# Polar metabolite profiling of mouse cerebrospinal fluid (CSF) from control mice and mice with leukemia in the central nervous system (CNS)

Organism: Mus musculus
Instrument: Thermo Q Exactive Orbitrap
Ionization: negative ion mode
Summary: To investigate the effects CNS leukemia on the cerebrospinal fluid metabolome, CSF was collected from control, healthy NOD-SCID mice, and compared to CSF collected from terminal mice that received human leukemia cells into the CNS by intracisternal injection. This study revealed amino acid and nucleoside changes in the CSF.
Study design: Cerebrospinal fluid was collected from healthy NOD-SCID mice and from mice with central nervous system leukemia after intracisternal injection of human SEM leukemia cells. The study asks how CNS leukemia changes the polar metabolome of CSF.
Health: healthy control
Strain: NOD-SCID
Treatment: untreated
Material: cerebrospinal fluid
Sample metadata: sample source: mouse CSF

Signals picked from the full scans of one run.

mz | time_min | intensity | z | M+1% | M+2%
197.009 | 8.22 | 8.9e5 | - | - | -
127.021 | 8.22 | 7.2e5 | - | - | -
73.029 | 8.22 | 7.0e5 | - | - | -
132.019 | 8.22 | 6.2e5 | - | - | -
187.042 | 8.22 | 5.6e5 | - | - | -
152.996 | 8.22 | 4.2e5 | - | - | -
446.991 | 8.24 | 2.9e6 | 1 | 21 | -
353.054 | 8.25 | 3.5e6 | - | - | -
131.035 | 8.25 | 1.7e6 | - | - | -
170.994 | 8.25 | 1.3e6 | - | - | -
542.046 | 8.25 | 1.2e6 | - | - | -
232.046 | 8.25 | 1.0e6 | - | - | -
83.762 | 8.25 | 9.8e5 | - | - | -
81.046 | 8.25 | 9.3e5 | - | - | -
103.007 | 8.25 | 9.1e5 | - | - | -
103.000 | 8.25 | 6.8e5 | - | - | -
360.038 | 8.25 | 6.6e5 | - | - | -
352.057 | 8.25 | 6.4e5 | - | - | -
231.032 | 8.25 | 5.9e5 | - | - | -
154.051 | 8.25 | 5.9e5 | - | - | -
160.062 | 8.25 | 5.3e5 | - | - | -
354.094 | 8.25 | 4.0e5 | - | - | -
172.062 | 8.25 | 4.0e5 | - | - | -
163.018 | 8.28 | 3.2e6 | - | - | -
321.083 | 8.28 | 1.7e6 | 1 | 5 | -
457.084 | 8.28 | 1.3e6 | - | - | -
163.015 | 8.28 | 1.3e6 | - | - | -
372.078 | 8.28 | 9.9e5 | - | - | -
261.073 | 8.28 | 8.4e5 | - | - | -
247.094 | 8.28 | 7.7e5 | - | - | -
354.068 | 8.28 | 7.0e5 | - | - | -
354.057 | 8.28 | 5.4e5 | - | - | -
333.084 | 8.28 | 4.5e5 | - | - | -
521.096 | 8.28 | 3.9e5 | - | - | -
353.090 | 8.29 | 2.0e6 | - | - | -
204.051 | 8.30 | 2.9e6 | - | - | -
173.082 | 8.30 | 1.1e6 | - | - | -
247.063 | 8.30 | 9.9e5 | - | - | -
132.030 | 8.30 | 5.1e5 | - | - | -
371.019 | 8.30 | 4.7e5 | - | - | -
304.068 | 8.30 | 4.1e5 | - | - | -
153.031 | 8.33 | 4.8e6 | - | - | -
393.082 | 8.33 | 1.1e6 | - | - | -
162.969 | 8.33 | 1.1e6 | - | - | -
386.095 | 8.33 | 6.3e5 | - | - | -
269.962 | 8.33 | 6.2e5 | - | - | -
89.007 | 8.33 | 4.8e5 | - | - | -
394.081 | 8.35 | 3.1e6 | 1 | 24 | -
181.072 | 8.35 | 4.8e6 | - | - | -
103.007 | 8.35 | 8.2e5 | - | - | -
320.063 | 8.35 | 7.9e5 | - | - | -
271.960 | 8.35 | 6.9e5 | - | - | -
352.094 | 8.35 | 6.3e5 | - | - | -
199.025 | 8.35 | 6.2e5 | - | - | -
249.042 | 8.38 | 4.7e6 | - | - | -
291.072 | 8.38 | 4.2e6 | 1 | 12 | -
117.019 | 8.38 | 3.6e6 | - | - | -
82.030 | 8.38 | 1.8e6 | - | - | -
123.056 | 8.38 | 1.7e6 | - | - | -
135.056 | 8.38 | 1.7e6 | - | - | -
126.020 | 8.38 | 1.4e6 | - | - | -
323.043 | 8.38 | 1.2e6 | - | - | -
325.095 | 8.38 | 6.5e5 | - | - | -
157.037 | 8.38 | 5.1e5 | - | - | -
274.057 | 8.38 | 4.4e5 | - | - | -
373.070 | 8.41 | 3.5e6 | 1 | 19 | -
86.025 | 8.41 | 3.1e6 | - | - | -
273.062 | 8.41 | 1.3e6 | - | - | -
282.976 | 8.41 | 7.5e5 | - | - | -
139.051 | 8.41 | 7.0e5 | - | - | -
135.071 | 8.41 | 6.9e5 | - | - | -
280.978 | 8.41 | 6.9e5 | - | - | -
401.037 | 8.41 | 6.2e5 | - | - | -
357.047 | 8.41 | 5.5e5 | - | - | -
224.763 | 8.41 | 5.1e5 | - | - | -
243.062 | 8.41 | 5.1e5 | - | - | -
142.015 | 8.41 | 5.0e5 | - | - | -
178.992 | 8.41 | 4.9e5 | - | - | -
433.099 | 8.41 | 4.3e5 | - | - | -
271.046 | 8.41 | 4.1e5 | - | - | -
154.999 | 8.43 | 3.7e6 | - | - | -
219.051 | 8.43 | 3.2e6 | - | - | -
109.041 | 8.43 | 2.9e6 | - | - | -
80.917 | 8.43 | 2.2e6 | - | - | -
78.919 | 8.43 | 1.9e6 | - | - | -
366.087 | 8.43 | 1.7e6 | - | - | -
244.949 | 8.43 | 1.2e6 | - | - | -
121.041 | 8.43 | 1.2e6 | - | - | -
213.982 | 8.43 | 1.1e6 | - | - | -
249.062 | 8.43 | 1.1e6 | - | - | -
174.013 | 8.43 | 1.0e6 | - | - | -
217.049 | 8.43 | 9.1e5 | - | - | -
197.003 | 8.43 | 8.7e5 | - | - | -
202.044 | 8.43 | 7.8e5 | - | - | -
202.049 | 8.43 | 7.6e5 | - | - | -
387.068 | 8.43 | 6.6e5 | - | - | -
134.018 | 8.43 | 5.8e5 | - | - | -
375.086 | 8.43 | 5.6e5 | - | - | -
345.047 | 8.43 | 5.5e5 | - | - | -
407.083 | 8.43 | 5.3e5 | - | - | -
198.986 | 8.43 | 5.0e5 | - | - | -
161.026 | 8.43 | 4.4e5 | - | - | -
345.075 | 8.45 | 2.8e6 | - | - | -
157.062 | 8.46 | 2.1e6 | - | - | -
403.112 | 8.46 | 1.3e6 | - | - | -
184.025 | 8.46 | 7.6e5 | - | - | -
344.079 | 8.46 | 7.1e5 | - | - | -
239.020 | 8.46 | 6.0e5 | - | - | -
220.984 | 8.46 | 5.9e5 | - | - | -
376.089 | 8.46 | 5.3e5 | - | - | -
267.015 | 8.46 | 5.2e5 | - | - | -
403.053 | 8.46 | 5.1e5 | - | - | -
309.053 | 8.48 | 3.8e6 | 1 | 13 | -
167.021 | 8.49 | 3.1e6 | - | - | -
162.969 | 8.49 | 1.7e6 | - | - | -
203.056 | 8.49 | 1.2e6 | - | - | -
435.096 | 8.49 | 4.3e5 | - | - | -
546.958 | 8.51 | 2.2e6 | - | - | -
212.057 | 8.51 | 2.0e6 | - | - | -
211.001 | 8.51 | 1.9e6 | - | - | -
103.000 | 8.51 | 1.5e6 | - | - | -
216.954 | 8.51 | 1.4e6 | - | - | -
322.078 | 8.51 | 8.4e5 | - | - | -
245.044 | 8.51 | 8.0e5 | - | - | -
308.982 | 8.51 | 4.5e5 | - | - | -
449.006 | 8.51 | 4.4e5 | - | - | -
301.067 | 8.51 | 3.9e5 | - | - | -
506.981 | 8.53 | 2.2e6 | 1 | 36 | -
343.015 | 8.53 | 8.7e5 | - | - | -
331.054 | 8.53 | 8.4e5 | - | - | -
515.035 | 8.54 | 4.0e6 | 1 | 32 | -
229.977 | 8.54 | 3.3e6 | - | - | -
134.990 | 8.54 | 2.8e6 | - | - | -
105.008 | 8.54 | 2.4e6 | - | - | -
330.076 | 8.54 | 1.7e6 | - | - | -
135.040 | 8.54 | 1.4e6 | - | - | -
371.029 | 8.54 | 1.3e6 | - | - | -
489.057 | 8.54 | 1.3e6 | 1 | 13 | -
391.001 | 8.54 | 1.2e6 | - | - | -
293.069 | 8.54 | 9.8e5 | - | - | -
311.069 | 8.54 | 9.5e5 | - | - | -
367.100 | 8.54 | 9.3e5 | - | - | -
398.095 | 8.54 | 7.7e5 | - | - | -
331.078 | 8.54 | 7.6e5 | - | - | -
315.020 | 8.54 | 7.1e5 | - | - | -
363.057 | 8.54 | 6.2e5 | - | - | -
379.100 | 8.54 | 6.0e5 | - | - | -
247.027 | 8.54 | 5.9e5 | - | - | -
279.033 | 8.54 | 5.4e5 | - | - | -
292.087 | 8.54 | 4.8e5 | - | - | -
419.997 | 8.54 | 4.8e5 | - | - | -
312.072 | 8.54 | 4.5e5 | - | - | -
353.019 | 8.56 | 1.7e6 | - | - | -
351.055 | 8.56 | 1.2e6 | - | - | -
134.987 | 8.57 | 3.3e6 | - | - | -
135.022 | 8.57 | 2.6e6 | - | - | -
214.956 | 8.57 | 2.2e6 | - | - | -
137.036 | 8.57 | 1.9e6 | - | - | -
342.022 | 8.57 | 1.9e6 | - | - | -
338.078 | 8.57 | 1.8e6 | - | - | -
135.047 | 8.57 | 1.8e6 | - | - | -
394.009 | 8.57 | 1.6e6 | - | - | -
215.068 | 8.57 | 1.5e6 | - | - | -
135.019 | 8.57 | 1.5e6 | - | - | -
135.011 | 8.57 | 1.4e6 | - | - | -
246.062 | 8.57 | 1.4e6 | - | - | -
517.051 | 8.57 | 1.2e6 | - | - | -
259.046 | 8.57 | 1.2e6 | - | - | -
351.003 | 8.57 | 9.7e5 | - | - | -
242.951 | 8.57 | 9.4e5 | - | - | -
197.003 | 8.57 | 8.4e5 | - | - | -
261.073 | 8.57 | 7.2e5 | - | - | -
375.115 | 8.57 | 7.0e5 | - | - | -
461.061 | 8.57 | 7.0e5 | - | - | -
350.055 | 8.57 | 6.5e5 | - | - | -
345.068 | 8.57 | 6.5e5 | - | - | -
547.961 | 8.57 | 5.8e5 | - | - | -
331.088 | 8.57 | 5.8e5 | - | - | -
233.030 | 8.57 | 5.1e5 | - | - | -
295.013 | 8.58 | 4.7e6 | - | - | -
316.991 | 8.58 | 2.7e6 | - | - | -
329.062 | 8.58 | 1.5e6 | - | - | -
343.034 | 8.58 | 1.4e6 | - | - | -
325.024 | 8.58 | 1.2e6 | - | - | -
349.040 | 8.59 | 4.7e6 | - | - | -
431.051 | 8.59 | 3.8e6 | 1 | 15 | -
307.067 | 8.59 | 2.1e6 | - | - | -
163.036 | 8.59 | 1.8e6 | - | - | -
250.057 | 8.59 | 1.2e6 | - | - | -
346.079 | 8.59 | 9.5e5 | - | - | -
365.014 | 8.59 | 8.4e5 | - | - | -
411.079 | 8.59 | 7.9e5 | - | - | -
367.089 | 8.59 | 7.3e5 | - | - | -
275.014 | 8.59 | 6.9e5 | - | - | -
419.064 | 8.59 | 6.2e5 | - | - | -
455.116 | 8.59 | 5.9e5 | - | - | -
456.100 | 8.59 | 5.9e5 | - | - | -
343.024 | 8.59 | 5.2e5 | - | - | -
315.093 | 8.61 | 7.7e5 | - | - | -
355.052 | 8.62 | 3.1e6 | - | - | -
185.009 | 8.62 | 2.1e6 | - | - | -
202.036 | 8.62 | 1.4e6 | - | - | -
189.041 | 8.62 | 1.2e6 | - | - | -
282.061 | 8.62 | 9.9e5 | - | - | -
229.035 | 8.62 | 7.9e5 | - | - | -
315.036 | 8.62 | 6.9e5 | - | - | -
228.051 | 8.62 | 5.6e5 | - | - | -
441.089 | 8.62 | 5.5e5 | - | - | -
359.063 | 8.64 | 7.4e5 | - | - | -
155.012 | 8.65 | 3.4e6 | - | - | -
262.056 | 8.65 | 2.2e6 | - | - | -
418.996 | 8.65 | 1.6e6 | - | - | -
165.067 | 8.65 | 1.3e6 | - | - | -
503.071 | 8.65 | 1.2e6 | 1 | 14 | -
354.068 | 8.65 | 1.1e6 | - | - | -
325.059 | 8.65 | 1.1e6 | - | - | -
387.058 | 8.65 | 1.0e6 | - | - | -
351.094 | 8.65 | 9.6e5 | - | - | -
343.089 | 8.65 | 8.3e5 | - | - | -
370.016 | 8.65 | 7.7e5 | - | - | -
232.046 | 8.65 | 7.6e5 | - | - | -
315.057 | 8.65 | 6.8e5 | - | - | -
306.083 | 8.65 | 6.2e5 | - | - | -
460.020 | 8.65 | 5.8e5 | - | - | -
374.113 | 8.65 | 5.3e5 | - | - | -
264.061 | 8.65 | 4.9e5 | - | - | -
475.076 | 8.65 | 4.7e5 | 1 | 17 | -
253.047 | 8.65 | 4.6e5 | - | - | -
357.069 | 8.65 | 4.0e5 | - | - | -
531.066 | 8.66 | 7.2e5 | 1 | 14 | -
275.054 | 8.66 | 5.3e5 | - | - | -
263.058 | 8.67 | 4.7e6 | - | - | -
316.068 | 8.67 | 4.1e6 | - | - | -
353.054 | 8.67 | 2.0e6 | - | - | -
189.052 | 8.67 | 1.5e6 | - | - | -
262.062 | 8.67 | 1.5e6 | - | - | -
343.052 | 8.67 | 1.4e6 | - | - | -
361.078 | 8.67 | 1.3e6 | - | - | -
347.063 | 8.67 | 1.3e6 | - | - | -
277.038 | 8.67 | 1.1e6 | - | - | -
219.051 | 8.67 | 1.1e6 | - | - | -
332.044 | 8.67 | 7.7e5 | - | - | -
363.057 | 8.67 | 7.5e5 | - | - | -
467.086 | 8.67 | 7.4e5 | 1 | 14 | -
391.069 | 8.67 | 7.1e5 | - | - | -
230.067 | 8.67 | 7.1e5 | - | - | -
286.057 | 8.67 | 6.2e5 | - | - | -
248.078 | 8.67 | 6.2e5 | - | - | -
449.094 | 8.67 | 5.9e5 | - | - | -
317.052 | 8.67 | 5.8e5 | - | - | -
542.046 | 8.67 | 5.8e5 | - | - | -
255.028 | 8.67 | 5.7e5 | - | - | -
453.106 | 8.67 | 5.6e5 | - | - | -
493.101 | 8.67 | 5.4e5 | - | - | -
238.049 | 8.67 | 5.3e5 | - | - | -
390.105 | 8.67 | 5.1e5 | - | - | -
433.099 | 8.67 | 5.0e5 | - | - | -
417.068 | 8.67 | 5.0e5 | - | - | -
365.073 | 8.67 | 5.0e5 | - | - | -
348.057 | 8.67 | 4.4e5 | - | - | -
421.099 | 8.67 | 4.1e5 | - | - | -
320.063 | 8.69 | 8.8e5 | - | - | -
311.062 | 8.70 | 4.5e6 | - | - | -
226.013 | 8.70 | 1.6e6 | - | - | -
331.068 | 8.70 | 1.5e6 | - | - | -
334.058 | 8.70 | 1.3e6 | - | - | -
469.030 | 8.70 | 1.3e6 | 1 | 10 | -
333.047 | 8.70 | 1.2e6 | - | - | -
305.016 | 8.70 | 1.0e6 | - | - | -
307.034 | 8.70 | 1.0e6 | - | - | -
376.051 | 8.70 | 9.6e5 | - | - | -
326.074 | 8.70 | 9.3e5 | - | - | -
302.052 | 8.70 | 9.2e5 | - | - | -
317.072 | 8.70 | 7.6e5 | - | - | -
350.976 | 8.70 | 6.1e5 | - | - | -
425.075 | 8.70 | 5.5e5 | - | - | -
465.107 | 8.70 | 5.2e5 | - | - | -
463.110 | 8.70 | 5.1e5 | - | - | -
292.056 | 8.70 | 4.7e5 | - | - | -
410.084 | 8.70 | 4.6e5 | - | - | -
441.034 | 8.70 | 4.4e5 | - | - | -
295.048 | 8.70 | 4.2e5 | - | - | -
224.941 | 8.72 | 4.9e6 | - | - | -
88.040 | 8.72 | 4.5e6 | - | - | -
160.025 | 8.72 | 3.6e6 | - | - | -
144.007 | 8.72 | 1.9e6 | - | - | -
253.057 | 8.72 | 1.3e6 | - | - | -
497.025 | 8.72 | 1.2e6 | - | - | -
495.080 | 8.72 | 1.0e6 | - | - | -
422.099 | 8.72 | 8.4e5 | - | - | -
350.054 | 8.72 | 8.0e5 | - | - | -
364.070 | 8.72 | 7.2e5 | - | - | -
239.020 | 8.72 | 5.8e5 | - | - | -
312.065 | 8.72 | 5.6e5 | - | - | -
233.030 | 8.72 | 5.3e5 | - | - | -
378.085 | 8.72 | 4.9e5 | - | - | -
424.081 | 8.72 | 4.4e5 | - | - | -
381.050 | 8.72 | 4.3e5 | - | - | -
259.057 | 8.72 | 3.9e5 | - | - | -
351.075 | 8.74 | 4.0e6 | - | - | -
471.100 | 8.74 | 6.0e5 | - | - | -
406.069 | 8.75 | 4.6e6 | - | - | -
226.938 | 8.75 | 4.3e6 | - | - | -
378.073 | 8.75 | 3.8e6 | - | - | -
409.080 | 8.75 | 2.6e6 | - | - | -
423.096 | 8.75 | 2.5e6 | 1 | 6 | -
375.999 | 8.75 | 2.1e6 | 1 | 6 | -
362.054 | 8.75 | 2.0e6 | - | - | -
319.068 | 8.75 | 2.0e6 | - | - | -
381.068 | 8.75 | 1.7e6 | 1 | 7 | -
479.085 | 8.75 | 1.5e6 | 1 | 8 | -
288.041 | 8.75 | 1.2e6 | - | - | -
249.062 | 8.75 | 1.2e6 | - | - | -
322.049 | 8.75 | 9.5e5 | - | - | -
410.104 | 8.75 | 9.2e5 | - | - | -
361.058 | 8.75 | 9.1e5 | - | - | -
419.064 | 8.75 | 8.9e5 | - | - | -
229.959 | 8.75 | 8.9e5 | - | - | -
465.070 | 8.75 | 7.5e5 | 1 | 10 | -
246.057 | 8.75 | 7.1e5 | - | - | -
435.079 | 8.75 | 6.5e5 | - | - | -
324.046 | 8.75 | 6.0e5 | - | - | -
434.075 | 8.75 | 6.0e5 | - | - | -
511.112 | 8.75 | 5.8e5 | - | - | -
481.101 | 8.75 | 5.7e5 | - | - | -
271.046 | 8.75 | 5.7e5 | - | - | -
298.057 | 8.75 | 5.7e5 | - | - | -
378.050 | 8.75 | 5.5e5 | - | - | -
393.049 | 8.75 | 5.1e5 | - | - | -
301.057 | 8.75 | 4.5e5 | - | - | -
332.069 | 8.75 | 4.4e5 | - | - | -
116.007 | 8.78 | 3.6e6 | - | - | -
345.028 | 8.78 | 3.5e6 | - | - | -
145.026 | 8.78 | 3.0e6 | - | - | -
353.072 | 8.78 | 2.4e6 | - | - | -
389.054 | 8.78 | 1.9e6 | - | - | -
316.036 | 8.78 | 1.9e6 | - | - | -
185.013 | 8.78 | 1.4e6 | - | - | -
249.025 | 8.78 | 1.3e6 | - | - | -
365.043 | 8.78 | 1.3e6 | - | - | -
222.992 | 8.78 | 1.2e6 | - | - | -
388.060 | 8.78 | 8.1e5 | - | - | -
304.068 | 8.78 | 7.2e5 | - | - | -
345.047 | 8.78 | 7.0e5 | - | - | -
257.030 | 8.78 | 6.7e5 | - | - | -
350.975 | 8.78 | 6.2e5 | - | - | -
324.083 | 8.78 | 5.9e5 | - | - | -
310.086 | 8.78 | 5.3e5 | - | - | -
286.003 | 8.78 | 5.1e5 | - | - | -
290.052 | 8.78 | 5.1e5 | - | - | -
299.022 | 8.78 | 5.1e5 | - | - | -
377.053 | 8.78 | 4.7e5 | - | - | -
332.031 | 8.78 | 4.7e5 | - | - | -
427.074 | 8.80 | 2.7e6 | 1 | 12 | -
148.022 | 8.80 | 2.3e6 | - | - | -
434.063 | 8.80 | 2.2e6 | - | - | -
380.073 | 8.80 | 2.1e6 | - | - | -
112.988 | 8.80 | 1.3e6 | - | - | -
390.049 | 8.80 | 1.2e6 | - | - | -
339.047 | 8.80 | 1.2e6 | - | - | -
395.084 | 8.80 | 1.1e6 | - | - | -
325.998 | 8.80 | 9.0e5 | - | - | -
420.059 | 8.80 | 8.7e5 | - | - | -
358.039 | 8.80 | 6.4e5 | - | - | -
144.996 | 8.83 | 4.1e6 | - | - | -
145.030 | 8.83 | 3.0e6 | - | - | -
145.033 | 8.83 | 2.2e6 | - | - | -
255.015 | 8.83 | 1.5e6 | - | - | -
422.004 | 8.83 | 1.1e6 | - | - | -
392.064 | 8.83 | 6.9e5 | - | - | -
493.065 | 8.83 | 5.7e5 | - | - | -
346.031 | 8.83 | 5.4e5 | - | - | -
523.075 | 8.83 | 5.2e5 | - | - | -
320.071 | 8.83 | 5.0e5 | - | - | -
405.030 | 8.83 | 4.1e5 | - | - | -
352.079 | 8.83 | 4.0e5 | - | - | -
483.097 | 8.83 | 3.9e5 | - | - | -
369.047 | 8.85 | 8.4e5 | - | - | -
118.051 | 8.86 | 4.3e6 | - | - | -
145.001 | 8.86 | 2.1e6 | - | - | -
193.024 | 8.86 | 1.9e6 | - | - | -
188.057 | 8.86 | 1.1e6 | - | - | -
229.959 | 8.86 | 1.0e6 | - | - | -
155.018 | 8.86 | 9.2e5 | - | - | -
273.073 | 8.86 | 6.6e5 | - | - | -
290.088 | 8.86 | 5.4e5 | - | - | -
412.074 | 8.86 | 5.1e5 | - | - | -
344.009 | 8.86 | 5.0e5 | - | - | -
325.068 | 8.86 | 4.9e5 | - | - | -
431.064 | 8.86 | 4.7e5 | - | - | -
246.034 | 8.86 | 4.3e5 | - | - | -
366.047 | 8.86 | 4.3e5 | - | - | -
214.997 | 8.88 | 4.6e6 | - | - | -
201.041 | 8.88 | 3.3e6 | - | - | -
154.062 | 8.88 | 3.0e6 | - | - | -
333.064 | 8.88 | 2.6e6 | - | - | -
220.046 | 8.88 | 2.5e6 | - | - | -
500.126 | 8.88 | 1.9e6 | 1 | 13 | -
154.993 | 8.88 | 1.7e6 | - | - | -
333.028 | 8.88 | 1.6e6 | - | - | -
